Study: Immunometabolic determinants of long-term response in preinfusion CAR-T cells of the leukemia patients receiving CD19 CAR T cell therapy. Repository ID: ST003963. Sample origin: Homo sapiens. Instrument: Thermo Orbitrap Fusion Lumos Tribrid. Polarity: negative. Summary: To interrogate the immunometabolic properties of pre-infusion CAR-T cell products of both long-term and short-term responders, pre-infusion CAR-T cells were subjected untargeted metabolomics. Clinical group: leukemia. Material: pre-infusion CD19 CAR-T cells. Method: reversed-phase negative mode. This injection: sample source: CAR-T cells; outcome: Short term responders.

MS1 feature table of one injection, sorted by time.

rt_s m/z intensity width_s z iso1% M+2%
251 431.082 1.4e6 3 1 18 25
251 430.075 1.3e6 3 - - -
251 386.085 7.9e5 3 1 17 -
251 311.006 7.0e5 3 1 11 7
251 476.080 5.5e5 3 1 22 -
251 123.947 4.3e5 3 - - -
252 165.075 1.7e6 3 1 9 -
252 716.235 1.7e6 2 1 38 9
262 134.047 1.5e6 227 - - -
264 190.929 4.6e5 14 - - -
266 235.926 5.8e5 15 - - -
270 167.066 5.2e5 3 - - -
270 151.071 1.0e8 3 1 0 1
270 150.068 4.6e6 3 - - -
270 106.078 3.3e6 3 - - -
270 173.053 2.4e6 5 - - -
270 356.060 1.6e6 4 - - -
270 250.996 6.0e5 5 1 5 7
270 357.068 5.3e5 4 - - -
275 206.101 9.6e5 4 1 9 -
283 166.133 6.4e5 4 1 7 -
297 235.926 7.2e5 25 - - -
312 151.071 4.7e5 197 - - -
325 173.082 5.5e5 4 1 9 -
336 207.085 3.0e6 4 1 11 1
340 245.093 9.9e5 3 1 14 -
342 171.067 4.9e5 5 1 8 -
346 112.986 6.7e5 46 - - -
351 134.047 1.2e6 12 - - -
351 112.986 7.2e5 49 1 2 -
353 187.098 6.9e5 3 1 9 -
365 134.047 1.2e6 4 - - -
379 138.020 4.7e5 15 1 7 -
385 134.047 1.3e6 42 - - -
398 202.090 4.5e5 15 - - -
404 215.129 5.9e5 3 1 11 -
410 134.047 1.2e6 43 - - -
412 242.176 9.2e5 3 1 14 -
420 112.986 6.8e5 24 - - -
420 202.090 4.6e5 4 - - -
422 279.008 5.0e5 6 1 6 -
424 112.986 6.9e5 4 - - -
425 202.090 5.5e5 5 - - -
426 229.145 6.5e5 3 1 13 -
427 246.981 4.5e5 6 1 6 -
431 264.992 8.0e5 6 1 6 -
435 296.998 6.0e5 5 1 7 -
438 308.998 4.2e5 32 1 7 -
440 278.988 4.0e5 6 - - -
442 297.153 6.4e5 18 1 18 6
443 207.102 4.1e5 3 - - -
447 240.991 7.6e5 4 1 6 -
447 243.161 6.5e5 3 1 15 -
447 193.088 1.3e6 3 1 11 -
450 256.986 1.2e6 4 - - -
452 355.021 4.0e5 47 - - -
452 134.048 1.0e6 86 - - -
452 253.047 9.1e5 3 1 9 -
452 202.061 6.9e5 8 - - -
452 341.005 4.6e5 55 - - -
454 202.090 1.3e6 14 - - -
454 356.999 4.4e5 43 1 11 -
455 320.998 4.5e5 21 - - -
456 300.992 4.4e5 38 - - -
459 314.989 4.9e5 5 - - -
461 274.977 6.8e5 4 - - -
462 373.011 5.1e5 56 - - -
465 202.090 2.0e6 10 - - -
465 305.004 4.8e5 35 - - -
465 202.058 5.6e5 7 - - -
466 293.176 7.7e5 3 1 17 -
471 374.246 8.1e5 3 1 23 -
477 298.944 2.6e6 5 1 5 4
478 190.929 6.0e5 8 - - -
478 231.932 4.1e5 9 - - -
478 202.090 1.8e6 8 - - -
481 239.129 1.1e6 3 1 15 -
481 195.140 9.0e5 3 1 15 -
482 201.683 4.1e5 8 - - -
484 431.185 5.9e5 3 1 20 -
485 201.685 5.1e5 4 - - -
486 202.051 4.7e5 5 - - -
488 194.083 6.9e5 3 - - -
489 202.052 6.8e5 3 - - -
490 391.002 5.3e5 42 - - -
490 202.473 4.2e5 6 - - -
490 202.064 3.0e6 14 - - -
490 202.058 1.4e6 6 - - -
490 423.008 5.4e5 55 - - -
490 405.017 4.9e5 50 - - -
490 397.011 4.1e5 42 - - -
490 447.009 4.0e5 36 - - -
490 435.008 4.0e5 50 - - -
491 358.995 4.4e5 56 - - -
491 201.684 6.3e5 11 - - -
494 202.061 1.4e6 19 - - -
494 201.681 4.6e5 3 - - -
495 437.024 5.0e5 45 - - -
496 202.102 5.1e5 4 - - -
499 311.169 1.2e6 56 1 20 -
499 202.475 6.1e5 11 - - -
499 747.568 6.1e5 40 1 44 -
499 469.030 4.3e5 39 - - -
500 202.090 2.9e6 19 - - -
501 202.088 2.4e6 4 - - -
501 112.986 1.3e6 74 - - -
501 455.015 5.1e5 49 - - -
505 202.049 5.3e5 6 - - -
505 201.686 4.8e5 5 - - -
508 112.986 1.3e6 7 - - -
508 201.683 8.2e5 2 - - -
508 178.293 4.8e5 4 - - -
509 202.046 4.3e5 6 - - -
510 291.161 5.0e5 3 - - -
512 202.090 2.5e6 2 - - -
512 202.052 7.1e5 5 - - -
515 202.090 3.5e6 5 - - -
515 201.682 6.4e5 5 - - -
515 202.472 5.2e5 3 - - -
516 202.061 1.7e6 7 - - -
516 202.058 1.5e6 4 - - -
517 202.064 4.0e6 7 - - -
517 202.096 1.3e6 14 - - -
517 201.686 8.4e5 2 - - -
517 202.475 7.4e5 4 3 53 -
517 201.352 4.2e5 9 - - -
517 202.099 7.7e5 9 - - -
521 202.093 2.8e6 12 - - -
521 202.107 6.0e5 4 - - -
522 239.068 1.8e7 4 1 11 1
522 202.063 2.0e6 8 - - -
522 826.563 1.1e6 60 1 55 -
522 804.578 4.9e5 60 1 43 -
524 201.686 5.5e5 3 - - -
525 112.986 1.5e6 2 - - -
527 112.986 1.5e6 3 - - -
529 233.155 4.1e5 4 - - -
531 202.090 2.3e6 12 - - -
531 202.099 9.0e5 11 - - -
543 202.473 4.2e5 3 - - -
547 116.929 4.0e6 55 - - -
550 202.061 1.0e6 6 - - -
550 202.474 6.4e5 4 - - -
552 115.921 1.1e6 30 - - -
552 202.055 5.4e5 2 - - -
553 250.145 2.0e6 3 1 14 -
563 115.921 1.4e6 10 - - -
566 115.921 1.5e6 2 - - -
567 100.934 1.0e6 26 - - -
567 202.472 4.1e5 3 3 61 -
568 202.064 2.8e6 4 - - -
568 202.061 1.3e6 5 - - -
568 201.685 5.0e5 3 - - -
568 202.102 4.1e5 7 - - -
571 202.093 7.7e5 10 - - -
571 202.096 4.6e5 8 - - -
575 100.934 1.5e6 11 - - -
578 115.921 2.1e6 12 - - -
580 115.921 2.1e6 2 - - -
580 144.924 2.0e6 21 - - -
580 132.924 1.1e6 23 - - -
581 116.929 5.0e6 5 - - -
585 144.924 2.0e6 5 - - -
590 202.090 1.1e6 6 - - -
591 144.924 2.2e6 6 - - -
595 132.924 1.3e6 16 - - -
595 112.986 3.1e6 99 - - -
595 144.924 2.4e6 5 - - -
595 202.064 1.9e6 8 - - -
595 202.090 1.2e6 7 - - -
596 202.055 5.6e5 4 - - -
596 202.099 4.6e5 6 - - -
598 182.989 6.1e6 113 1 3 -
599 228.994 1.1e6 101 - - -
599 202.058 9.8e5 4 - - -
608 311.169 7.0e5 24 1 20 -
608 202.058 5.6e5 2 - - -
611 202.099 4.2e5 10 - - -
614 144.924 3.5e6 34 - - -
614 115.921 3.3e6 45 - - -
614 100.934 2.5e6 48 - - -
614 132.924 1.8e6 25 - - -
615 116.929 6.0e6 34 - - -
615 134.895 1.3e6 5 - - -
615 117.929 7.3e5 122 - - -
615 136.892 4.1e5 4 - - -
627 202.473 4.9e5 4 - - -
629 202.090 1.2e6 9 - - -
629 202.096 5.1e5 10 - - -
629 202.055 4.9e5 3 - - -
631 144.924 2.8e6 5 - - -
632 115.921 2.6e6 5 - - -
632 132.924 1.4e6 4 - - -
632 116.929 4.1e6 4 - - -
638 144.924 2.7e6 3 1 1 -
638 115.921 2.7e6 5 - - -
638 112.986 2.6e6 21 - - -
638 202.064 2.5e6 7 - - -
638 132.924 1.4e6 3 - - -
638 202.061 1.1e6 3 - - -
638 202.055 8.6e5 2 - - -
639 202.058 7.1e5 3 - - -
639 202.475 4.6e5 4 3 50 -
640 144.924 3.0e6 8 - - -
640 132.924 1.5e6 5 - - -
642 115.921 2.7e6 9 - - -
643 100.934 2.2e6 42 - - -
644 116.929 4.1e6 11 - - -
644 202.093 1.9e6 3 - - -
644 202.100 8.4e5 3 - - -
644 201.686 4.9e5 13 - - -
649 144.924 2.7e6 2 - - -
649 132.924 1.4e6 4 - - -
650 116.929 4.0e6 23 - - -
650 115.921 2.5e6 23 - - -
650 144.924 2.5e6 3 - - -
652 202.090 9.9e5 4 - - -
652 202.099 5.7e5 6 - - -
652 202.055 5.3e5 6 - - -
652 202.476 4.2e5 10 - - -
654 144.924 2.2e6 3 - - -
654 134.895 7.2e5 3 - - -
655 132.924 1.2e6 17 - - -
656 144.924 2.0e6 2 - - -
656 202.058 7.8e5 8 - - -
657 112.986 2.0e6 25 - - -
661 202.096 7.2e5 3 - - -
661 202.102 4.1e5 4 - - -
672 132.924 1.3e6 3 - - -
674 144.924 2.4e6 7 - - -
677 202.093 9.1e5 5 - - -
677 202.096 6.9e5 5 - - -
677 201.686 5.4e5 4 - - -
681 132.924 1.3e6 10 - - -
681 202.058 9.4e5 2 - - -
684 132.924 1.4e6 4 - - -
685 144.924 2.6e6 12 - - -
690 144.924 2.9e6 21 1 1 -
690 202.058 5.9e5 7 - - -
692 100.934 2.1e6 27 - - -
693 132.924 1.5e6 7 - - -
695 132.924 1.3e6 2 - - -
696 116.929 4.2e6 42 - - -
696 115.921 3.1e6 35 - - -
696 201.682 4.1e5 2 - - -
699 202.099 7.7e5 2 - - -
705 112.986 4.0e6 12 - - -
706 202.064 3.4e6 6 - - -
706 202.034 5.5e5 4 - - -
706 250.995 4.1e5 13 - - -
708 202.472 5.5e5 15 3 62 -
708 325.185 3.6e6 6 1 22 5
708 202.106 7.2e5 8 - - -
708 268.986 4.8e5 12 - - -
708 218.989 4.5e5 13 - - -
708 259.002 4.4e5 17 - - -
708 170.988 4.1e5 15 - - -
708 391.003 4.1e5 14 - - -
709 146.966 4.2e6 13 - - -
709 326.990 4.1e5 11 - - -
710 130.993 1.0e6 12 - - -
710 201.686 8.7e5 9 - - -
710 180.034 5.8e5 9 - - -
710 144.992 1.2e6 11 - - -
710 194.989 9.1e5 10 - - -
710 308.999 4.7e5 15 - - -
711 202.090 5.8e6 13 - - -
711 202.093 3.6e6 11 - - -
711 202.088 2.7e6 11 - - -
711 202.059 2.5e6 8 - - -
711 265.148 2.5e6 3 1 16 -
711 202.099 1.2e6 12 - - -
711 226.995 8.0e5 13 - - -
711 201.682 7.9e5 10 - - -
711 276.993 5.6e5 13 - - -
711 341.005 5.6e5 13 - - -
711 162.983 5.5e5 9 - - -
711 180.990 5.2e5 10 - - -
711 176.998 5.1e5 13 - - -
711 192.990 4.9e5 11 - - -
711 423.009 4.6e5 13 - - -
711 244.986 4.5e5 9 - - -
711 369.000 4.2e5 14 - - -
711 441.000 4.1e5 12 - - -
711 389.007 4.0e5 11 - - -
711 112.986 7.7e6 12 1 2 -
712 808.313 5.8e5 9 - - -
713 202.103 7.4e5 11 - - -
713 202.109 6.2e5 8 - - -
713 202.096 1.9e6 9 - - -
713 339.200 1.4e6 4 1 18 -
713 202.476 9.6e5 11 - - -
713 311.169 7.2e5 12 - - -
714 202.064 3.8e6 6 - - -
714 202.061 1.1e6 5 - - -
714 129.976 8.3e5 7 - - -
714 197.964 4.2e5 6 - - -
715 297.153 2.0e6 3 1 17 -
717 248.961 1.3e6 5 - - -
717 316.948 1.1e6 4 1 7 -
717 384.936 7.0e5 4 1 8 -
717 452.923 6.4e5 4 - - -
717 180.973 4.5e5 6 - - -
717 520.911 4.6e5 3 1 9 -
718 115.921 1.5e6 6 - - -
718 826.561 4.9e5 13 - - -
723 158.979 1.8e6 3 1 11 12
723 173.927 7.5e5 5 - - -
723 129.937 5.7e5 6 1 18 -
723 174.956 8.4e6 3 1 3 1
723 146.961 9.5e5 3 - - -
723 192.929 9.5e5 5 1 4 40
723 322.887 8.9e5 3 - - -
723 146.924 8.2e5 5 1 4 37
723 288.937 7.1e5 3 1 17 12
723 134.047 5.3e5 24 - - -
723 242.944 4.3e5 5 - - -
724 304.914 1.3e6 3 1 5 26
724 202.058 4.7e5 3 - - -
725 231.932 5.2e5 11 1 10 -
743 160.843 5.7e5 4 1 3 98
744 197.809 4.8e6 4 1 2 47
744 195.812 3.9e6 4 1 2 1
744 205.839 1.1e6 6 1 2 95
746 146.966 5.6e5 12 - - -
746 243.900 6.7e5 3 - - -
753 235.926 1.1e6 19 1 4 2
767 116.929 5.3e5 113 - - -
769 134.047 1.7e6 163 - - -
772 174.956 4.6e5 129 - - -
772 207.931 6.2e5 129 - - -
786 235.926 1.4e6 129 - - -
828 112.986 5.4e5 113 - - -
880 146.939 4.2e5 116 - - -
883 116.929 4.6e5 16 - - -
891 190.929 6.7e5 128 - - -
892 146.939 4.4e5 13 - - -
